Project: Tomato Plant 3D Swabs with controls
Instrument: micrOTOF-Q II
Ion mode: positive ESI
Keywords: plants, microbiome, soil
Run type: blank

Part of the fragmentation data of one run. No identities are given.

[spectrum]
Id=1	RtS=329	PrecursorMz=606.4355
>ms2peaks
1) 148.0768(2)
2) 150.1291(2)
3) 175.1125(1)
4) 176.1083(1)
5) 188.0762(1)
6) 189.1282(2)
7) 216.1442(2)
8) 217.1245(2)
9) 235.1320(3)
10) 258.1516(5)
11) 259.1609(2)
12) 262.1466(2)
13) 263.1354(2)
14) 276.1612(30)
15) 277.1636(5)
16) 280.1525(3)
17) 304.1556(20)
18) 305.1584(3)
19) 322.1653(100)
20) 323.1696(15)
21) 324.1751(2)
22) 336.1840(2)
23) 388.2842(4)
24) 389.2874(1)
25) 416.2754(5)
26) 417.2806(1)
27) 433.2614(1)
28) 434.2907(23)
29) 435.2944(5)
30) 436.2957(1)
31) 493.2768(3)
32) 494.3025(1)
33) 546.4117(9)
34) 547.4242(2)
35) 602.4749(2)
36) 603.4708(4)

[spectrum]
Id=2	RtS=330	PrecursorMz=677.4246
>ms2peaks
1) 171.0656(9)
2) 208.1340(16)
3) 221.0743(9)
4) 237.0768(9)
5) 239.0933(18)
6) 248.1226(9)
7) 250.1493(23)
8) 255.0992(9)
9) 257.1029(11)
10) 266.1459(9)
11) 279.0921(12)
12) 293.1736(69)
13) 294.1399(87)
14) 295.1412(15)
15) 305.1728(13)
16) 322.2044(10)
17) 335.2213(72)
18) 336.2223(23)
19) 361.2352(16)
20) 365.2041(11)
21) 391.2789(44)
22) 417.2887(23)
23) 421.2531(63)
24) 422.2513(44)
25) 477.3166(62)
26) 478.3103(14)
27) 480.3355(10)
28) 502.3129(15)
29) 533.3819(25)
30) 562.3406(19)
31) 563.3490(14)
32) 614.4550(13)
33) 617.4013(31)
34) 619.4246(12)
35) 674.4632(100)
36) 675.4671(76)

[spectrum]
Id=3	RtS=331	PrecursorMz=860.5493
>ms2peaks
1) 268.1741(8)
2) 296.1699(15)
3) 298.1476(7)
4) 312.1545(7)
5) 314.1752(41)
6) 321.1434(11)
7) 324.1599(10)
8) 332.1839(31)
9) 333.1899(11)
10) 342.1671(14)
11) 358.1655(7)
12) 360.1766(30)
13) 361.1824(9)
14) 378.1946(15)
15) 415.2021(11)
16) 425.3502(7)
17) 471.2443(13)
18) 568.3541(9)
19) 628.3856(23)
20) 629.3851(7)
21) 680.4870(14)
22) 684.4674(7)
23) 688.4087(14)
24) 689.4065(7)
25) 738.4879(7)
26) 740.5045(16)
27) 741.5236(12)
28) 742.4948(6)
29) 798.5190(13)
30) 799.5433(12)
31) 800.5274(45)
32) 801.5295(23)
33) 802.5439(11)
34) 857.5732(9)
35) 858.5303(18)
36) 860.5530(100)

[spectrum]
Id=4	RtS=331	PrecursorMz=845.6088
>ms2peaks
1) 150.1229(5)
2) 189.0953(5)
3) 205.0901(6)
4) 235.0974(7)
5) 279.0887(27)
6) 280.0954(8)
7) 288.1510(5)
8) 297.0978(9)
9) 317.1693(5)
10) 318.1709(6)
11) 425.3577(20)
12) 426.3561(7)
13) 449.2130(12)
14) 491.2239(6)
15) 509.2347(5)
16) 561.3347(19)
17) 562.3290(10)
18) 621.3600(8)
19) 673.4695(23)
20) 674.4655(12)
21) 675.4593(5)
22) 691.4197(6)
23) 730.5337(7)
24) 732.4086(5)
25) 733.4810(20)
26) 734.4843(10)
27) 736.4306(6)
28) 774.5222(5)
29) 775.5294(6)
30) 785.5867(25)
31) 786.5920(8)
32) 808.0190(6)
33) 815.5519(8)
34) 842.6488(19)
35) 843.6358(11)
36) 845.6042(100)

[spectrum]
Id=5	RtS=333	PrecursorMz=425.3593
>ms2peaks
1) 407.2981(2)
2) 423.3264(21)
3) 425.3600(100)

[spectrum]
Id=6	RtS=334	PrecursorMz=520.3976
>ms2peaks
1) 145.1032(1)
2) 149.0962(6)
3) 163.1126(3)
4) 181.1244(2)
5) 188.1064(1)
6) 190.1244(4)
7) 191.1082(14)
8) 208.1368(3)
9) 209.1203(6)
10) 219.1078(2)
11) 232.1354(7)
12) 236.1381(1)
13) 237.1077(1)
14) 250.1462(100)
15) 251.1487(15)
16) 252.1560(2)
17) 254.1417(2)
18) 260.1277(3)
19) 278.1392(30)
20) 279.1447(7)
21) 296.1520(33)
22) 297.1537(5)
23) 362.2711(2)
24) 408.2748(22)
25) 409.2788(7)
26) 517.3580(1)
27) 520.4009(60)

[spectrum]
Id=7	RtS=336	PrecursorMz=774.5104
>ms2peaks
1) 150.1316(35)
2) 233.1159(12)
3) 242.1519(19)
4) 249.1129(15)
5) 259.1027(10)
6) 260.1599(13)
7) 277.1084(35)
8) 286.1454(9)
9) 288.1595(12)
10) 295.1211(68)
11) 306.1688(23)
12) 316.1509(13)
13) 318.2326(17)
14) 332.1561(20)
15) 334.1717(27)
16) 350.1587(9)
17) 389.2347(12)
18) 408.2414(9)
19) 422.2569(15)
20) 431.3039(14)
21) 484.2549(14)
22) 543.3572(9)
23) 600.3453(10)
24) 602.3681(23)
25) 652.4531(11)
26) 654.4708(13)
27) 660.3588(11)
28) 662.3829(13)
29) 712.4688(36)
30) 713.4820(14)
31) 714.4918(27)
32) 715.4916(10)
33) 717.4525(26)
34) 771.5376(12)
35) 772.5021(41)
36) 774.5194(100)

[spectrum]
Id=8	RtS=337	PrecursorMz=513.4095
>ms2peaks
1) 261.1403(3)
2) 510.3591(4)
3) 511.3765(8)
4) 513.4130(100)

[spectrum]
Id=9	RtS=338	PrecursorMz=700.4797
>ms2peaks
1) 173.0563(1)
2) 228.1424(2)
3) 229.1352(1)
4) 246.1498(3)
5) 247.1492(2)
6) 256.1347(10)
7) 257.1381(2)
8) 274.1455(9)
9) 275.1458(2)
10) 284.1259(2)
11) 292.1572(4)
12) 302.1401(7)
13) 303.1417(2)
14) 317.1738(2)
15) 320.1498(32)
16) 321.1543(7)
17) 322.1613(1)
18) 360.1399(1)
19) 376.2129(1)
20) 416.2052(11)
21) 417.2077(4)
22) 445.2518(2)
23) 446.2626(1)
24) 472.2668(2)
25) 476.2257(2)
26) 528.3300(27)
27) 529.3312(9)
28) 530.3339(2)
29) 584.3919(3)
30) 585.3999(1)
31) 588.3498(14)
32) 589.3542(5)
33) 640.4557(30)
34) 641.4572(13)
35) 642.4599(3)
36) 700.4779(100)

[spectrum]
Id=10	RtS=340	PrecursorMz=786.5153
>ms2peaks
1) 150.1289(5)
2) 254.1549(16)
3) 272.1614(12)
4) 282.1531(15)
5) 283.1413(5)
6) 300.1608(25)
7) 305.1431(6)
8) 310.1468(5)
9) 318.1723(7)
10) 328.1525(15)
11) 329.1615(8)
12) 346.1635(40)
13) 347.1687(10)
14) 364.1785(13)
15) 402.2020(5)
16) 442.2238(12)
17) 480.2887(5)
18) 485.3339(5)
19) 499.2806(7)
20) 502.2407(7)
21) 545.3560(9)
22) 554.3475(14)
23) 555.3490(9)
24) 574.3444(5)
25) 614.3622(17)
26) 615.3887(14)
27) 666.4688(17)
28) 667.4795(9)
29) 674.3853(11)
30) 675.4155(12)
31) 705.5359(12)
32) 706.5518(6)
33) 726.4938(46)
34) 727.5135(42)
35) 728.5164(18)
36) 786.5128(100)

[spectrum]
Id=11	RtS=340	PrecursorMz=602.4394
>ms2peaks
1) 150.1335(2)
2) 177.0904(2)
3) 179.0768(6)
4) 194.1214(3)
5) 207.0647(8)
6) 225.0780(20)
7) 281.1387(2)
8) 320.1964(3)
9) 321.1374(8)
10) 322.1395(3)
11) 344.2054(2)
12) 360.1766(7)
13) 376.1699(6)
14) 378.1841(6)
15) 379.1978(3)
16) 381.1445(8)
17) 416.2335(3)
18) 432.2164(3)
19) 432.2959(7)
20) 433.2558(19)
21) 434.2476(10)
22) 435.2332(2)
23) 488.2946(23)
24) 489.3226(6)
25) 490.3141(30)
26) 491.3193(9)
27) 493.2722(27)
28) 494.2779(3)
29) 519.3672(4)
30) 520.3629(5)
31) 545.3812(42)
32) 546.3867(7)
33) 598.5030(3)
34) 599.4747(2)
35) 600.4210(49)
36) 602.4390(100)

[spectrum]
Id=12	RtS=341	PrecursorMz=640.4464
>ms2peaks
1) 150.1294(3)
2) 276.1287(2)
3) 335.2111(2)
4) 421.2485(2)
5) 476.1664(2)
6) 573.4200(2)
7) 575.4214(2)
8) 637.4500(3)
9) 638.5058(3)
10) 640.4482(100)

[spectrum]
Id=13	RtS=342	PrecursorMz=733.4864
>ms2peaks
1) 150.1263(3)
2) 261.0776(3)
3) 279.0858(8)
4) 280.0871(3)
5) 293.1681(3)
6) 297.0981(4)
7) 305.1723(3)
8) 319.0817(3)
9) 337.0908(5)
10) 405.2231(3)
11) 417.2997(2)
12) 431.2030(2)
13) 432.2083(3)
14) 449.2124(24)
15) 450.2173(6)
16) 491.2222(5)
17) 492.3210(3)
18) 509.2350(5)
19) 511.2448(2)
20) 561.3385(40)
21) 562.3404(17)
22) 563.3466(4)
23) 603.3455(4)
24) 604.4352(3)
25) 619.4083(2)
26) 621.3611(23)
27) 622.3583(8)
28) 669.4437(6)
29) 672.4634(2)
30) 673.4633(51)
31) 674.4698(17)
32) 675.4868(5)
33) 727.7568(2)
34) 730.5257(10)
35) 731.5323(6)
36) 733.4838(100)

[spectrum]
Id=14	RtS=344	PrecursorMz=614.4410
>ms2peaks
1) 316.1134(1)
2) 372.1834(1)
3) 390.1893(12)
4) 391.1935(2)
5) 428.2508(1)
6) 446.2592(2)
7) 502.3130(30)
8) 503.3169(12)
9) 504.3210(3)
10) 558.3758(1)
11) 614.4387(100)

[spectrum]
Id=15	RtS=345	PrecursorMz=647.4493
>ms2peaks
1) 150.1283(1)
2) 260.1260(1)
3) 293.0619(1)
4) 311.0783(1)
5) 316.1893(2)
6) 335.2069(1)
7) 344.1909(1)
8) 346.2749(1)
9) 398.1805(1)
10) 400.2438(1)
11) 405.1894(3)
12) 406.1958(1)
13) 423.1976(8)
14) 424.1994(3)
15) 473.3194(1)
16) 475.3014(1)
17) 477.3359(1)
18) 494.3519(1)
19) 517.3135(7)
20) 518.3106(2)
21) 519.3411(1)
22) 535.3230(29)
23) 536.3244(8)
24) 537.3322(2)
25) 544.1917(1)
26) 586.4121(1)
27) 594.3968(1)
28) 607.3981(1)
29) 608.3801(1)
30) 645.4840(2)
31) 647.4498(100)

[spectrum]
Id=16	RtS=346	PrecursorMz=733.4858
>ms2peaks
1) 150.1272(12)
2) 233.0835(14)
3) 251.0961(6)
4) 261.0723(9)
5) 279.0867(10)
6) 289.1687(4)
7) 297.0933(12)
8) 305.1732(7)
9) 337.0960(4)
10) 348.1939(5)
11) 379.0997(5)
12) 405.2363(7)
13) 417.2881(7)
14) 431.1984(7)
15) 449.2195(15)
16) 450.2163(12)
17) 509.2299(6)
18) 561.3423(51)
19) 562.3423(23)
20) 568.3485(4)
21) 603.3564(7)
22) 618.4153(7)
23) 621.3549(16)
24) 622.3513(6)
25) 630.4733(9)
26) 662.4576(5)
27) 663.4667(6)
28) 669.4286(9)
29) 673.4675(89)
30) 674.4693(36)
31) 675.4688(14)
32) 699.4873(6)
33) 729.5397(6)
34) 730.5231(17)
35) 731.5531(33)
36) 733.4869(100)

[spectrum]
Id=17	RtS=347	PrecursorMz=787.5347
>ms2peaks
1) 242.1289(8)
2) 260.1352(12)
3) 277.1639(10)
4) 278.1584(11)
5) 290.1800(8)
6) 305.1544(32)
7) 306.1651(8)
8) 323.1631(20)
9) 333.2104(12)
10) 351.2377(12)
11) 352.2318(8)
12) 361.2211(14)
13) 373.2037(7)
14) 379.2107(10)
15) 411.8943(8)
16) 429.2639(10)
17) 435.2852(11)
18) 459.2824(11)
19) 481.2840(9)
20) 503.2864(14)
21) 504.2678(8)
22) 571.3917(13)
23) 572.4022(9)
24) 593.4120(30)
25) 615.3888(27)
26) 675.4139(8)
27) 705.5461(27)
28) 706.5402(15)
29) 719.4611(19)
30) 726.4950(12)
31) 727.5258(79)
32) 728.5294(49)
33) 729.5300(22)
34) 785.5368(8)
35) 786.0201(10)
36) 787.5416(100)

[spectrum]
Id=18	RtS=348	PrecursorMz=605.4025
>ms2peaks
1) 150.1269(18)
2) 179.0995(7)
3) 207.0620(11)
4) 220.1300(9)
5) 225.0836(14)
6) 299.1584(8)
7) 313.1793(12)
8) 321.1315(10)
9) 378.1820(5)
10) 433.2763(5)
11) 469.3373(12)
12) 490.3312(5)
13) 491.3380(5)
14) 493.2776(18)
15) 494.2868(5)
16) 545.3821(17)
17) 546.3710(13)
18) 548.6149(10)
19) 563.3700(8)
20) 567.4263(6)
21) 602.4335(18)
22) 603.4268(18)
23) 605.3981(100)

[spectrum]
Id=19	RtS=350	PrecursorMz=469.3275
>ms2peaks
1) 329.1765(16)
2) 330.1784(7)
3) 467.0909(3)
4) 467.3707(18)
5) 469.3304(100)

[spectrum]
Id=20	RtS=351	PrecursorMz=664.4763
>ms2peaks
1) 150.1283(14)
2) 242.1216(9)
3) 260.1305(17)
4) 262.1440(12)
5) 274.1710(7)
6) 278.1386(29)
7) 290.2111(12)
8) 316.1873(8)
9) 324.1449(18)
10) 325.1513(9)
11) 334.2031(20)
12) 336.2061(11)
13) 372.2592(11)
14) 380.2109(13)
15) 381.2169(9)
16) 394.2178(13)
17) 396.2345(13)
18) 436.2793(9)
19) 438.2521(7)
20) 440.2237(12)
21) 441.2266(7)
22) 446.3230(12)
23) 464.3397(7)
24) 492.3297(23)
25) 493.3316(7)
26) 506.3520(14)
27) 508.3617(12)
28) 509.3720(10)
29) 510.3489(8)
30) 548.3969(10)
31) 550.3620(16)
32) 552.3512(97)
33) 553.3516(31)
34) 554.3572(8)
35) 662.4968(69)
36) 664.4779(100)

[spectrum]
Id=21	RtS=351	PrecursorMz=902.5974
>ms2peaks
1) 239.1061(10)
2) 257.1176(15)
3) 285.1118(28)
4) 296.1656(17)
5) 303.1253(22)
6) 313.1068(16)
7) 314.1686(19)
8) 318.1673(10)
9) 321.1369(19)
10) 324.1570(22)
11) 331.1168(23)
12) 342.1726(16)
13) 349.1295(48)
14) 360.1867(12)
15) 368.1354(10)
16) 388.1729(14)
17) 406.1929(10)
18) 424.2009(12)
19) 558.3078(17)
20) 559.3048(14)
21) 670.4290(23)
22) 671.4290(14)
23) 730.4413(18)
24) 731.4535(12)
25) 733.4235(10)
26) 782.5546(20)
27) 786.5159(15)
28) 839.5635(11)
29) 840.5740(19)
30) 841.5701(15)
31) 842.5764(42)
32) 843.5824(32)
33) 845.5562(11)
34) 899.5857(11)
35) 900.5809(30)
36) 902.5973(100)

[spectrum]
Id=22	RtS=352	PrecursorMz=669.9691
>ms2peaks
1) 150.1295(4)
2) 415.3300(3)
3) 453.3629(2)
4) 469.3309(6)
5) 535.3955(4)
6) 536.4106(3)
7) 552.3510(2)
8) 553.3530(3)
9) 554.3437(6)
10) 557.3060(2)
11) 589.4249(2)
12) 599.4080(2)
13) 647.8258(2)
14) 648.1060(5)
15) 656.3599(3)
16) 665.4795(11)
17) 666.4919(10)
18) 667.4756(9)
19) 668.4496(7)
20) 669.9681(100)

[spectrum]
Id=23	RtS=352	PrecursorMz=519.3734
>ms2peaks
1) 235.1348(9)
2) 250.1718(5)
3) 407.2428(22)
4) 475.3155(6)
5) 516.3455(7)
6) 517.4114(13)
7) 519.3746(100)

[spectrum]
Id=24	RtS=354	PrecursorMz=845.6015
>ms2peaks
1) 150.1255(14)
2) 207.1033(8)
3) 233.0826(17)
4) 261.0797(23)
5) 269.1071(7)
6) 279.0886(70)
7) 280.0976(17)
8) 297.1006(27)
9) 305.1788(8)
10) 331.1310(10)
11) 391.2804(13)
12) 417.3080(19)
13) 478.3365(11)
14) 501.2595(10)
15) 549.2344(9)
16) 559.3428(8)
17) 561.3458(35)
18) 562.3491(15)
19) 565.2933(8)
20) 610.6408(8)
21) 625.2826(7)
22) 662.3671(7)
23) 671.4406(11)
24) 673.4574(30)
25) 674.4739(17)
26) 677.4348(16)
27) 733.4711(25)
28) 734.4796(14)
29) 785.5878(41)
30) 786.5740(19)
31) 821.0589(12)
32) 841.5880(11)
33) 842.5771(9)
34) 843.5775(31)
35) 844.0682(23)
36) 845.5970(100)

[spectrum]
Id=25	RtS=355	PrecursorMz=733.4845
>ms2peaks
1) 150.1221(2)
2) 207.1021(1)
3) 233.0862(1)
4) 235.0998(3)
5) 251.0919(2)
6) 261.0815(2)
7) 279.0895(18)
8) 280.0904(3)
9) 297.0951(6)
10) 353.1601(1)
11) 375.1442(1)
12) 393.1614(2)
13) 449.2111(4)
14) 491.2274(1)
15) 492.3265(2)
16) 505.2775(2)
17) 506.2805(2)
18) 509.2304(3)
19) 547.2865(1)
20) 561.3391(14)
21) 562.3363(6)
22) 563.3447(1)
23) 565.2891(2)
24) 617.4048(3)
25) 618.3994(6)
26) 619.3986(4)
27) 621.3588(18)
28) 622.3658(8)
29) 623.3730(2)
30) 673.4655(21)
31) 674.4670(10)
32) 675.4748(3)
33) 677.4138(1)
34) 730.5226(12)
35) 731.5285(7)
36) 733.4876(100)

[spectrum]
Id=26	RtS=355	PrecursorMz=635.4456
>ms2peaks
1) 150.1318(1)
2) 365.2080(1)
3) 391.1721(1)
4) 393.1744(1)
5) 407.2159(1)
6) 409.1800(4)
7) 411.1973(3)
8) 412.1972(1)
9) 449.2698(1)
10) 465.2464(1)
11) 465.9839(1)
12) 466.2504(1)
13) 467.2508(1)
14) 497.3671(2)
15) 499.3582(1)
16) 505.4101(1)
17) 521.3065(12)
18) 522.3068(4)
19) 523.3220(23)
20) 524.3305(8)
21) 525.3294(1)
22) 577.3661(2)
23) 579.3888(2)
24) 580.3787(1)
25) 625.6710(1)
26) 632.4428(1)
27) 633.2416(1)
28) 633.4336(36)
29) 635.4479(100)

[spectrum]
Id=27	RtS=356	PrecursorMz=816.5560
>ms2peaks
1) 150.1275(12)
2) 151.1318(8)
3) 241.0850(8)
4) 245.0804(10)
5) 259.1005(13)
6) 263.0931(8)
7) 277.1086(15)
8) 281.1035(13)
9) 287.0956(10)
10) 288.1575(7)
11) 293.1758(24)
12) 305.1025(25)
13) 320.1503(19)
14) 323.1159(30)
15) 334.1782(10)
16) 362.1620(12)
17) 391.2770(15)
18) 477.3183(11)
19) 532.2828(8)
20) 588.3558(12)
21) 642.4017(11)
22) 644.4172(27)
23) 645.4304(10)
24) 647.3766(11)
25) 699.4816(8)
26) 700.4744(8)
27) 704.4399(10)
28) 754.5180(13)
29) 755.5371(11)
30) 756.5397(30)
31) 757.5400(9)
32) 759.5043(22)
33) 760.4960(12)
34) 813.5674(8)
35) 814.5595(23)
36) 816.5607(100)

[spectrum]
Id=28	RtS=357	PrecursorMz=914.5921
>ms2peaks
1) 280.1702(10)
2) 286.1785(10)
3) 296.1653(7)
4) 308.1644(19)
5) 314.1728(12)
6) 326.1748(25)
7) 332.1815(20)
8) 336.1636(11)
9) 344.1851(11)
10) 354.1700(16)
11) 360.1800(11)
12) 372.1800(16)
13) 378.1971(7)
14) 382.1676(9)
15) 400.1766(11)
16) 418.1824(20)
17) 445.2402(6)
18) 570.2990(16)
19) 572.3236(9)
20) 626.3712(7)
21) 682.4265(28)
22) 683.4267(11)
23) 684.4391(8)
24) 738.4868(6)
25) 742.4500(16)
26) 743.4523(8)
27) 744.4589(8)
28) 794.5569(22)
29) 795.5648(20)
30) 798.5016(7)
31) 804.4860(7)
32) 854.5753(51)
33) 855.5823(27)
34) 856.5897(27)
35) 857.5962(11)
36) 914.5933(100)

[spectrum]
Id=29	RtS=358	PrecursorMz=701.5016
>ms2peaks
1) 150.1295(2)
2) 274.1075(2)
3) 292.1470(1)
4) 306.1254(2)
5) 319.1940(1)
6) 417.2254(3)
7) 431.2563(2)
8) 457.3142(2)
9) 459.3231(3)
10) 460.3205(2)
11) 521.3046(1)
12) 523.3438(1)
13) 528.3249(2)
14) 556.3762(2)
15) 588.3535(2)
16) 589.3682(3)
17) 633.4277(5)
18) 634.4758(1)
19) 635.4526(3)
20) 640.4423(2)
21) 688.1904(2)
22) 698.0326(1)
23) 698.3051(1)
24) 698.4853(81)
25) 698.7682(2)
26) 698.9871(100)
27) 699.4890(46)
28) 699.9940(14)

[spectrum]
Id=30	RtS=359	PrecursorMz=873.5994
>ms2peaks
1) 150.1263(17)
2) 212.1146(2)
3) 415.1999(3)
4) 461.2405(2)
5) 553.4086(2)
6) 734.4885(2)
7) 735.4989(3)
8) 813.5408(5)
9) 856.8127(2)
10) 861.0987(3)
11) 866.9817(2)
12) 869.6596(5)
13) 870.5496(6)
14) 871.6149(4)
15) 873.5942(100)
